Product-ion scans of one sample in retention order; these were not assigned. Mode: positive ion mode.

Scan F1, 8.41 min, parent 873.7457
184.0740 14
815.6966 100
873.7460 19

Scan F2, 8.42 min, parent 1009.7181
184.0742 11
815.6963 100
1009.7225 25

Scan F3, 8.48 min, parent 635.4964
59.0632 2
217.0164 2
250.2519 5
251.2533 2
262.2519 14
263.2542 14
264.2697 3
280.2670 4
281.2649 2
370.3589 1
430.3774 4
599.6003 7
616.5914 3
617.5615 3
617.6068 53
617.6396 3
618.1835 3
635.4942 100

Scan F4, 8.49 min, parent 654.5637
264.2681 4
282.2793 4
300.2913 4
318.2997 4
354.3701 3
355.2820 24
381.2983 22
383.3146 10
409.3247 7
409.3396 2
437.3603 10
521.4518 7
549.4847 25
577.5096 4
618.6154 5
619.5616 6
636.6265 37
654.5635 100

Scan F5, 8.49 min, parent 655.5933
59.0630 9
282.2799 2
355.2835 7
356.2879 9
381.2982 7
382.2995 8
383.3118 3
384.3163 5
410.3358 4
438.3522 2
466.3934 2
522.4675 3
550.4880 10
578.5229 5
620.5675 5
637.6291 20
653.4973 2
655.5907 100

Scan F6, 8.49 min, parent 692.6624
59.0638 7
233.2193 1
264.2599 2
298.2708 1
342.3045 1
369.3584 5
433.3224 5
454.4307 2
577.5082 6
616.5966 4
630.5880 2
634.5992 2
657.5366 5
657.5826 11
674.6171 3
674.6423 3
675.4282 2
692.6583 100

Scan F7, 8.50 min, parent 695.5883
59.0626 13
265.2676 8
580.5347 100
631.6198 3
632.6225 10
653.3007 3
654.3132 17
695.5842 81

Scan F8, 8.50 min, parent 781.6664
59.0627 6
184.0708 4
468.4137 3
482.3869 6
508.4113 5
564.4713 3
592.4963 5
598.4711 7
598.4940 4
598.5544 4
619.5257 3
721.5037 6
721.5330 18
721.5817 19
722.4576 3
722.4854 8
764.5448 4
781.6620 100

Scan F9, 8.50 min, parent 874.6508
59.0630 1
184.0729 6
195.0357 3
253.0893 11
575.4905 1
577.5208 1
669.6144 1
680.6641 1
691.5992 3
712.6697 1
798.7073 1
815.5888 17
815.6957 2
816.6983 39
874.6630 100

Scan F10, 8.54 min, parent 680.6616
59.0637 15
381.2985 8
383.3161 8
407.3148 2
409.3296 2
435.3457 2
463.3756 4
491.4069 2
495.2621 2
519.4371 4
547.4686 2
551.3246 3
575.5015 3
603.5341 2
604.6016 4
607.3892 4
663.4507 14
680.6617 100

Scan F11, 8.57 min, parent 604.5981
217.0213 2
224.2343 1
236.2368 16
250.2534 1
252.2709 2
254.2456 2
264.2680 24
282.2770 3
340.3530 1
368.3804 1
411.0497 2
441.3222 1
531.3513 2
574.5934 4
586.5887 8
587.4002 2
602.6793 1
604.5964 100

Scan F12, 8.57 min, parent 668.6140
236.2356 4
265.2763 4
283.2636 4
339.2847 13
340.2944 6
341.2978 4
368.3246 9
369.3342 16
397.3140 3
587.5936 6
604.5970 3
605.5718 3
605.6058 37
623.6046 9
623.6288 5
633.5739 52
650.6469 3
668.6143 100

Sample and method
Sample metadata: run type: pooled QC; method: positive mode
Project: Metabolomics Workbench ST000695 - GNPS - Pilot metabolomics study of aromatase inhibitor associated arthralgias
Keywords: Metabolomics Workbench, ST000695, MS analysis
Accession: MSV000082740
